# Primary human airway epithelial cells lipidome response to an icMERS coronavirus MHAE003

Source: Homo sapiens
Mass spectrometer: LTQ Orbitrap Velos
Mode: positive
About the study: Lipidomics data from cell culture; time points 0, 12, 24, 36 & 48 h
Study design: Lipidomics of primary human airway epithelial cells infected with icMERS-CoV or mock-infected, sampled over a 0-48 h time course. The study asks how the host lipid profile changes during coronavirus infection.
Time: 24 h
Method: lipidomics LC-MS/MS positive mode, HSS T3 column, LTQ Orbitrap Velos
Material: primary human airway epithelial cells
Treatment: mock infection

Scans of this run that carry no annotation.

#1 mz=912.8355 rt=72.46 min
mass_to_charge = [266.329, 561.752, 563.689, 589.808, 613.819, 615.735, 627.824, 629.030, 629.758, 655.801, 854.128, 855.182, 856.123, 857.160, 871.216, 877.175, 880.038, 881.201, 894.171, 895.175, 896.060, 896.810]
h = [6, 8, 6, 11, 6, 5, 9, 11, 93, 8, 18, 14, 23, 20, 5, 7, 5, 6, 61, 100, 74, 6]

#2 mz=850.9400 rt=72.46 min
mass_to_charge = [95.085, 97.101, 106.911, 109.101, 123.117, 125.095, 143.106, 207.958, 228.274, 241.957, 321.912, 346.680, 371.812, 577.516, 759.499, 832.849]
h = [33, 33, 39, 80, 57, 48, 58, 33, 29, 33, 28, 26, 28, 100, 32, 44]

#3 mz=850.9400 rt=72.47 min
mass_to_charge = [549.839, 551.842, 577.742, 579.763, 795.035, 795.958, 802.163, 815.168, 816.199, 832.355, 833.181, 834.087]
h = [3, 11, 19, 4, 4, 6, 2, 13, 10, 7, 100, 9]

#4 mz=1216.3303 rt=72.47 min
mass_to_charge = [268.300, 296.330, 297.333, 324.362, 325.366, 352.393, 353.396, 356.391, 562.630, 563.630, 580.638, 581.641, 590.660, 591.661, 608.669, 609.673, 618.689, 619.695, 636.700, 637.705]
h = [5, 21, 6, 16, 7, 24, 10, 3, 4, 4, 85, 79, 6, 7, 93, 100, 4, 7, 81, 89]

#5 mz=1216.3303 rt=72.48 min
mass_to_charge = [580.880, 581.873, 582.621, 608.907, 609.890, 610.744, 636.944, 637.928, 638.836, 1199.513]
h = [74, 67, 3, 100, 92, 5, 89, 94, 3, 3]

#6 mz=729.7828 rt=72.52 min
mass_to_charge = [390.403, 391.467, 460.709, 477.665, 491.675, 505.694, 519.689, 533.740, 547.793, 561.746, 575.891, 589.790, 603.889, 617.842, 631.941, 645.779, 659.928, 671.937, 673.987, 710.927, 711.963, 712.913]
h = [9, 10, 7, 9, 11, 9, 9, 10, 11, 17, 9, 12, 9, 8, 10, 10, 11, 11, 14, 15, 100, 6]

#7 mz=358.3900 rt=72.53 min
mass_to_charge = [111.099, 128.167, 198.198, 198.853, 203.233, 246.234, 259.887, 269.053, 279.932, 280.813, 291.958, 295.280, 311.305, 314.345, 325.673, 328.276, 330.328, 342.183]
h = [61, 38, 16, 15, 43, 29, 23, 16, 25, 22, 100, 20, 54, 48, 32, 21, 27, 20]

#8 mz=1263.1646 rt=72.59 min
mass_to_charge = [624.751, 651.060, 652.813, 653.819, 678.024, 680.823, 681.843, 703.020, 703.929, 926.151, 1124.369, 1162.872, 1180.504, 1202.726, 1204.376, 1205.459, 1206.577, 1232.623, 1234.106, 1245.596, 1246.579, 1247.542]
h = [11, 12, 56, 35, 8, 30, 38, 14, 14, 13, 9, 10, 8, 11, 33, 24, 13, 10, 13, 26, 100, 11]

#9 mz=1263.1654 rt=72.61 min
mass_to_charge = [540.815, 561.713, 605.010, 638.817, 652.908, 678.964, 681.005, 862.480, 892.234, 986.244, 1008.901, 1058.444, 1147.444, 1151.304, 1163.497, 1165.638, 1191.494, 1203.473, 1221.584, 1227.840, 1231.509, 1245.531]
h = [22, 49, 17, 16, 67, 34, 65, 17, 26, 25, 23, 19, 29, 25, 17, 15, 31, 29, 23, 17, 24, 100]

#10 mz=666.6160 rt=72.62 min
mass_to_charge = [369.451, 576.934, 578.810, 605.863, 606.866, 609.796, 610.834, 647.913, 648.886, 649.821]
h = [100, 7, 3, 3, 2, 4, 5, 21, 20, 7]

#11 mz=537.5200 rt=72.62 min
mass_to_charge = [169.193, 225.258, 281.322, 282.347, 300.357, 477.545, 479.582, 504.225, 518.771, 520.052, 520.840]
h = [7, 16, 44, 67, 5, 7, 5, 20, 16, 100, 9]

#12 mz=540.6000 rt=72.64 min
mass_to_charge = [303.078, 310.721, 341.653, 367.651, 380.650, 385.686, 388.032, 408.724, 409.718, 410.699, 455.983, 466.158, 480.530, 483.875, 493.885, 494.827, 495.565, 496.700, 507.498, 521.676, 522.604, 523.452]
h = [100, 10, 7, 25, 5, 22, 5, 10, 25, 29, 4, 4, 5, 8, 28, 14, 6, 5, 18, 11, 65, 40]

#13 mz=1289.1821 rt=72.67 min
mass_to_charge = [587.698, 655.076, 680.879, 681.760, 685.870, 728.903, 742.097, 789.151, 801.057, 883.577, 952.099, 1019.608, 1156.050, 1156.803, 1171.697, 1174.447, 1184.243, 1202.528, 1230.514, 1232.557, 1258.745, 1272.610]
h = [8, 10, 22, 13, 15, 13, 12, 10, 8, 13, 12, 12, 8, 11, 13, 9, 8, 11, 25, 19, 15, 100]

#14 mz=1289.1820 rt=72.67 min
mass_to_charge = [587.791, 637.182, 638.142, 650.832, 652.873, 653.976, 680.201, 680.925, 684.736, 702.805, 711.008, 729.002, 767.628, 814.044, 951.106, 1177.573, 1229.641, 1231.620, 1243.745, 1270.913, 1271.575, 1272.723]
h = [43, 27, 18, 34, 67, 25, 20, 54, 25, 20, 25, 20, 19, 18, 38, 25, 45, 21, 27, 19, 100, 21]

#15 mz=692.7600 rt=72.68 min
mass_to_charge = [369.428, 631.988, 660.903, 674.953, 675.970]
h = [46, 7, 27, 100, 81]

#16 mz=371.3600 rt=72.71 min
mass_to_charge = [96.089, 116.968, 135.117, 136.120, 149.130, 151.141, 161.132, 162.135, 195.036, 216.183, 239.735, 244.214, 259.233, 260.245, 261.247, 274.257, 275.262, 310.997, 329.010, 353.397, 365.997, 371.358]
h = [1, 2, 1, 1, 1, 1, 1, 2, 17, 1, 1, 1, 1, 1, 1, 1, 1, 1, 1, 1, 1, 100]

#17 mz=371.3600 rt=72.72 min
mass_to_charge = [136.117, 137.167, 163.207, 215.232, 329.100, 352.677]
h = [99, 57, 95, 48, 57, 100]

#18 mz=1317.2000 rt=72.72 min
mass_to_charge = [610.990, 637.998, 639.026, 679.030, 680.451, 681.117, 706.888, 710.884, 711.742, 712.718, 737.798, 738.960, 739.953, 742.041, 757.010, 793.317, 979.446, 1203.403, 1257.535, 1258.681, 1259.528, 1299.684]
h = [22, 24, 19, 26, 42, 19, 33, 18, 29, 19, 18, 23, 24, 21, 45, 18, 20, 18, 25, 25, 25, 100]

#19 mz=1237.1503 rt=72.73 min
mass_to_charge = [601.074, 610.139, 624.816, 650.780, 652.801, 653.980, 678.741, 741.158, 973.404, 1039.637, 1125.365, 1148.610, 1149.468, 1161.596, 1175.591, 1177.423, 1178.514, 1179.620, 1205.667, 1218.831, 1219.557, 1220.338]
h = [9, 7, 25, 34, 76, 7, 17, 7, 11, 7, 8, 7, 7, 11, 7, 27, 16, 13, 22, 21, 100, 12]

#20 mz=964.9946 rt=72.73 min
mass_to_charge = [95.086, 97.101, 109.101, 111.117, 113.060, 123.117, 131.070, 603.533, 604.537, 625.513, 626.521, 659.597, 660.602, 681.578, 682.582, 795.677, 796.675, 851.738, 852.743, 907.801, 908.805]
h = [4, 3, 4, 3, 8, 3, 16, 3, 2, 4, 3, 6, 3, 9, 5, 3, 8, 20, 100, 11, 55]

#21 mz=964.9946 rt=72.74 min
mass_to_charge = [625.674, 626.743, 653.774, 654.791, 681.759, 682.775, 852.135, 852.998, 908.095, 909.044, 909.783, 946.218, 947.225, 948.203]
h = [5, 3, 4, 2, 14, 7, 6, 10, 55, 100, 2, 3, 6, 3]

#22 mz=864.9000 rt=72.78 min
mass_to_charge = [538.965, 540.086, 564.854, 565.794, 566.681, 590.804, 591.794, 597.951, 794.108, 800.155, 804.972, 807.042, 807.911, 808.902, 809.942, 812.026, 815.977, 828.997, 830.193, 846.213, 847.188, 848.005]
h = [7, 8, 13, 15, 9, 9, 20, 9, 10, 14, 9, 15, 10, 9, 10, 26, 9, 18, 21, 25, 100, 24]

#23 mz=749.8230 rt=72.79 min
mass_to_charge = [97.101, 167.000, 184.075, 203.143, 216.231, 244.262, 245.267, 254.284, 268.301, 272.294, 273.298, 282.316, 296.331, 297.333, 300.325, 301.329, 328.358, 356.388, 357.392, 570.241, 731.826, 749.831]
h = [1, 1, 1, 1, 1, 6, 1, 1, 3, 15, 7, 2, 5, 1, 18, 9, 1, 5, 3, 1, 3, 100]

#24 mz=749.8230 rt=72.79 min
mass_to_charge = [328.721, 693.967, 708.026, 715.048, 731.122, 732.093, 733.011]
h = [7, 6, 6, 6, 62, 100, 85]

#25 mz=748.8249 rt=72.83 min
mass_to_charge = [564.830, 566.855, 730.026, 731.104, 731.997]
h = [9, 10, 4, 100, 89]

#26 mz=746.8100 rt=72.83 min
mass_to_charge = [184.152, 478.822, 564.872, 565.868, 566.927, 578.780, 592.968, 605.836, 648.951, 672.820, 686.875, 688.885, 690.731, 704.958, 711.031, 712.011, 715.938, 717.077, 718.131, 728.014, 729.017, 729.988]
h = [10, 6, 100, 3, 2, 2, 3, 25, 3, 3, 3, 4, 6, 2, 10, 9, 3, 2, 3, 8, 78, 76]

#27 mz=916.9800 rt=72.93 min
mass_to_charge = [564.691, 565.788, 592.864, 604.832, 616.799, 617.839, 632.809, 633.848, 660.857, 856.412, 857.187, 858.188, 859.191, 860.147, 861.063, 872.152, 881.323, 882.191, 885.266, 898.191, 899.204, 900.146]
h = [8, 8, 3, 5, 4, 4, 5, 6, 3, 4, 6, 3, 8, 11, 13, 3, 8, 8, 4, 23, 100, 62]

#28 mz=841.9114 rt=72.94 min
mass_to_charge = [184.180, 505.802, 519.452, 561.840, 603.974, 631.969, 716.087, 739.988, 758.110, 767.983, 782.103, 784.104, 785.216, 786.065, 794.947, 799.931, 806.151, 810.194, 814.171, 823.376, 824.147, 825.151]
h = [5, 3, 4, 3, 3, 2, 4, 2, 4, 3, 3, 7, 4, 7, 3, 4, 6, 8, 2, 10, 100, 9]

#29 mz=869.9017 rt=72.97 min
mass_to_charge = [421.658, 477.673, 491.668, 505.743, 533.811, 659.884, 687.948, 744.091, 772.028, 782.171, 794.112, 796.187, 800.112, 810.126, 812.151, 814.082, 824.276, 826.194, 834.114, 851.263, 852.172, 853.120]
h = [3, 3, 3, 3, 4, 4, 4, 4, 4, 5, 3, 4, 4, 5, 10, 7, 4, 3, 11, 9, 100, 6]

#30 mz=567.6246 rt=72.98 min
mass_to_charge = [282.315, 283.318, 352.394, 436.486, 437.490, 479.535]
h = [100, 51, 5, 7, 11, 5]

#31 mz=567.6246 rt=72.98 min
mass_to_charge = [436.658, 478.705, 479.709, 548.819, 549.780]
h = [100, 44, 36, 21, 26]

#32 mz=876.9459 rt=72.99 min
mass_to_charge = [307.362, 520.842, 536.819, 549.766, 550.723, 551.738, 552.768, 575.718, 576.952, 577.730, 578.800, 592.988, 603.638, 605.922, 815.938, 821.114, 824.278, 841.248, 842.151, 858.179, 859.201, 860.157]
h = [5, 8, 6, 6, 6, 7, 6, 9, 17, 85, 6, 6, 34, 6, 7, 8, 13, 10, 83, 29, 100, 68]

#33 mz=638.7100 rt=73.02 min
mass_to_charge = [620.025, 621.007]
h = [100, 16]

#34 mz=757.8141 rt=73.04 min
mass_to_charge = [281.184, 475.758, 477.698, 505.671, 516.763, 517.740, 519.772, 533.871, 547.804, 561.844, 575.850, 589.799, 603.942, 617.920, 631.882, 645.954, 659.960, 674.010, 688.041, 699.897, 739.286, 740.054]
h = [6, 6, 6, 13, 10, 6, 9, 7, 9, 8, 9, 10, 12, 10, 11, 9, 6, 15, 11, 6, 11, 100]

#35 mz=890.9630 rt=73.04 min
mass_to_charge = [217.276, 566.941, 590.899, 591.976, 594.919, 604.881, 605.924, 606.819, 607.959, 622.856, 651.017, 835.321, 836.152, 838.259, 843.296, 844.262, 855.283, 856.280, 859.123, 872.309, 873.275, 874.257]
h = [12, 15, 8, 11, 10, 7, 12, 12, 8, 16, 10, 11, 24, 12, 11, 14, 12, 48, 8, 46, 100, 86]

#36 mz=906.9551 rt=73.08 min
mass_to_charge = [521.666, 549.804, 550.840, 551.832, 579.837, 605.791, 606.875, 607.851, 633.849, 635.855, 663.931, 819.291, 824.252, 842.202, 851.059, 854.250, 856.141, 870.950, 872.294, 888.576, 889.374, 890.305]
h = [12, 14, 19, 19, 14, 93, 13, 54, 33, 46, 19, 23, 14, 28, 15, 21, 12, 16, 27, 22, 100, 39]

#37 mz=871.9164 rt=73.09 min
mass_to_charge = [604.972, 759.099, 788.138, 796.049, 812.106, 814.122, 816.083, 817.076, 829.166, 830.152, 836.149, 840.048, 853.231, 854.144, 855.106]
h = [2, 2, 2, 2, 5, 7, 15, 4, 3, 5, 15, 4, 12, 100, 7]

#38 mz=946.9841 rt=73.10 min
mass_to_charge = [550.643, 564.750, 577.765, 578.705, 592.705, 604.836, 620.820, 646.807, 647.810, 648.821, 662.865, 673.841, 674.836, 676.951, 688.919, 702.907, 885.189, 892.011, 913.321, 929.174, 930.257, 931.142]
h = [15, 12, 26, 45, 13, 13, 16, 27, 45, 100, 14, 23, 60, 23, 17, 13, 22, 37, 15, 19, 38, 52]

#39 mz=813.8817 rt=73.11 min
mass_to_charge = [184.139, 463.807, 477.725, 519.754, 561.789, 589.851, 603.919, 631.833, 645.943, 674.056, 687.999, 716.046, 730.034, 740.081, 743.935, 754.005, 756.043, 758.017, 772.169, 778.163, 796.058, 796.962]
h = [10, 3, 4, 4, 8, 3, 7, 5, 6, 4, 6, 3, 13, 5, 4, 7, 45, 12, 15, 7, 100, 11]

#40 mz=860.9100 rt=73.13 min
mass_to_charge = [536.804, 537.858, 538.858, 561.770, 592.885, 593.866, 594.951, 608.646, 747.094, 748.058, 773.003, 801.146, 803.170, 805.010, 813.027, 814.205, 825.084, 826.189, 831.064, 842.227, 843.177, 844.088]
h = [7, 4, 6, 7, 8, 5, 10, 4, 7, 22, 5, 5, 5, 15, 4, 7, 7, 19, 9, 14, 100, 58]

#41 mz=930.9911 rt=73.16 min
mass_to_charge = [603.750, 629.871, 631.906, 647.021, 663.037, 857.285, 859.252, 871.172, 872.361, 873.206, 874.146, 875.100, 878.358, 884.361, 885.216, 886.249, 894.998, 896.159, 897.279, 912.278, 913.236, 914.168]
h = [3, 4, 11, 3, 3, 3, 3, 4, 5, 14, 52, 36, 3, 3, 3, 4, 13, 11, 4, 29, 100, 29]

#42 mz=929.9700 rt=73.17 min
mass_to_charge = [606.869, 645.960, 661.933, 856.205, 858.204, 869.272, 870.201, 872.172, 873.104, 874.089, 874.828, 883.253, 884.158, 893.381, 894.221, 895.251, 896.271, 898.365, 902.253, 911.294, 912.218, 913.265]
h = [3, 3, 4, 3, 3, 4, 6, 11, 100, 95, 5, 3, 4, 3, 10, 6, 4, 3, 5, 35, 98, 24]

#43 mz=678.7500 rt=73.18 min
mass_to_charge = [520.822, 648.951, 660.021, 661.017, 661.844]
h = [44, 30, 9, 100, 34]

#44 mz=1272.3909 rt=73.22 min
mass_to_charge = [296.331, 324.362, 352.393, 356.388, 590.659, 608.669, 618.691, 636.701, 646.721, 664.732]
h = [9, 3, 29, 4, 7, 94, 3, 27, 7, 100]

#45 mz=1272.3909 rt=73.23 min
mass_to_charge = [608.895, 609.674, 636.924, 664.958, 666.032]
h = [79, 3, 24, 100, 3]

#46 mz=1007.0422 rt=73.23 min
mass_to_charge = [97.101, 109.102, 113.060, 131.070, 184.073, 517.396, 629.522, 637.704, 664.730, 838.732, 893.783, 894.788, 949.841, 950.851, 989.009, 1007.041]
h = [2, 2, 3, 7, 2, 4, 11, 4, 3, 7, 15, 100, 4, 54, 2, 59]

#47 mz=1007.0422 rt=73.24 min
mass_to_charge = [629.809, 637.957, 895.089, 950.318, 951.140, 951.835, 989.296]
h = [3, 2, 13, 10, 100, 4, 5]

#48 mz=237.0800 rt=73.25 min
mass_to_charge = [116.968, 134.978, 195.036, 237.083]
h = [38, 4, 100, 12]

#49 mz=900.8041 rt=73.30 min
mass_to_charge = [664.957, 665.686, 882.206, 883.221]
h = [100, 6, 9, 17]

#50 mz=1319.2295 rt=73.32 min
mass_to_charge = [610.843, 638.826, 666.972, 668.069, 680.826, 694.889, 707.015, 708.856, 710.002, 734.834, 736.944, 756.908, 758.847, 892.705, 1053.494, 1161.761, 1179.733, 1259.566, 1261.689, 1265.767, 1301.609, 1303.649]
h = [7, 8, 13, 15, 54, 15, 11, 100, 13, 8, 13, 10, 15, 9, 9, 10, 8, 9, 12, 7, 55, 27]

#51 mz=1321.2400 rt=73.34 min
mass_to_charge = [666.897, 680.902, 695.105, 708.949, 709.923, 710.910, 722.843, 735.015, 736.893, 737.898, 759.967, 762.906, 765.007, 1065.346, 1166.197, 1261.473, 1263.681, 1278.731, 1285.610, 1303.064, 1303.672, 1304.825]
h = [3, 9, 4, 22, 20, 8, 3, 47, 100, 4, 3, 3, 4, 3, 4, 3, 7, 3, 4, 7, 22, 4]

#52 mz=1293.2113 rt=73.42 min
mass_to_charge = [611.046, 637.688, 653.970, 677.119, 680.947, 681.915, 706.904, 707.953, 708.875, 710.014, 711.329, 896.453, 1000.863, 1026.744, 1042.087, 1043.050, 1110.977, 1207.685, 1234.654, 1236.624, 1238.572, 1276.718]
h = [7, 9, 8, 5, 38, 23, 6, 14, 98, 100, 11, 5, 5, 7, 16, 10, 6, 5, 9, 8, 6, 25]

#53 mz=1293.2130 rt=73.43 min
mass_to_charge = [652.905, 666.827, 680.787, 695.088, 706.982, 708.864, 709.876, 710.797, 736.922, 913.087, 975.955, 1041.930, 1121.385, 1221.585, 1230.780, 1232.491, 1234.763, 1247.672, 1274.959, 1275.681, 1276.802, 1289.398]
h = [6, 3, 33, 2, 6, 100, 3, 3, 2, 2, 3, 5, 3, 2, 3, 2, 3, 3, 6, 26, 3, 2]

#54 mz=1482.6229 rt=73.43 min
mass_to_charge = [562.630, 664.731, 665.736, 818.904, 819.907]
h = [2, 13, 9, 89, 100]

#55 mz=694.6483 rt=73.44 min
mass_to_charge = [106.913, 144.049, 181.205, 220.155, 266.938, 300.327, 319.782, 338.378, 352.392, 353.400, 354.400, 356.388, 357.391, 381.422, 392.695, 520.581, 548.612, 591.659, 607.662, 664.707, 675.748, 678.174]
h = [13, 8, 10, 11, 10, 20, 9, 16, 20, 32, 11, 100, 87, 11, 11, 14, 51, 11, 10, 13, 24, 10]

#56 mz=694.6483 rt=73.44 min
mass_to_charge = [338.663, 352.655, 356.685, 380.871, 408.902, 520.877, 548.869, 577.082, 588.963, 604.893, 606.926, 621.014, 632.948, 635.010, 636.781, 638.949, 649.062, 652.777, 664.056, 675.944, 676.933, 677.858]
h = [13, 10, 80, 8, 10, 23, 47, 14, 18, 19, 22, 7, 13, 9, 18, 7, 7, 7, 15, 54, 100, 29]

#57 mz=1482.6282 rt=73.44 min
mass_to_charge = [352.393, 506.565, 534.596, 562.628, 590.659, 664.731, 800.894, 818.904]
h = [4, 5, 4, 13, 5, 12, 8, 100]

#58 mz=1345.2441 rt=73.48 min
mass_to_charge = [666.983, 667.958, 681.004, 682.066, 682.957, 706.888, 736.886, 807.457, 1089.184, 1139.404, 1172.646, 1228.354, 1242.000, 1270.668, 1286.696, 1287.750, 1297.250, 1300.791, 1310.314, 1314.720, 1327.689, 1328.594]
h = [21, 15, 24, 45, 26, 13, 15, 14, 16, 13, 19, 15, 16, 14, 34, 24, 14, 21, 16, 20, 76, 100]

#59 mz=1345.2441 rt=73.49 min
mass_to_charge = [638.939, 665.101, 666.066, 667.076, 679.133, 680.111, 681.021, 682.062, 734.960, 739.121, 742.977, 759.436, 766.117, 785.000, 821.437, 1158.226, 1191.057, 1232.986, 1313.594, 1326.714, 1327.703, 1341.007]
h = [15, 33, 97, 45, 26, 72, 71, 17, 15, 23, 21, 15, 22, 12, 16, 15, 11, 14, 13, 30, 100, 19]

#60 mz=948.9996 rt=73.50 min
mass_to_charge = [648.811, 676.950, 819.185, 819.831, 894.071, 915.229, 931.301, 932.225, 933.058]
h = [5, 3, 100, 5, 24, 2, 5, 15, 4]

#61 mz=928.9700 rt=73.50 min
mass_to_charge = [872.204, 873.202, 883.377, 893.206, 894.308, 897.338, 910.323, 911.244, 912.210, 912.811]
h = [8, 17, 2, 4, 14, 2, 7, 59, 100, 4]

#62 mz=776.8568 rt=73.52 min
mass_to_charge = [216.232, 244.263, 254.284, 268.300, 272.295, 282.315, 296.331, 300.326, 328.356, 356.388, 758.848, 776.858]
h = [1, 1, 1, 3, 12, 3, 6, 25, 1, 1, 4, 100]

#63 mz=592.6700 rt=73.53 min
mass_to_charge = [591.664, 592.342, 592.383, 592.429, 592.470, 592.514, 592.674, 592.864, 592.906, 592.951]
h = [27, 1, 1, 1, 1, 1, 100, 1, 1, 1]
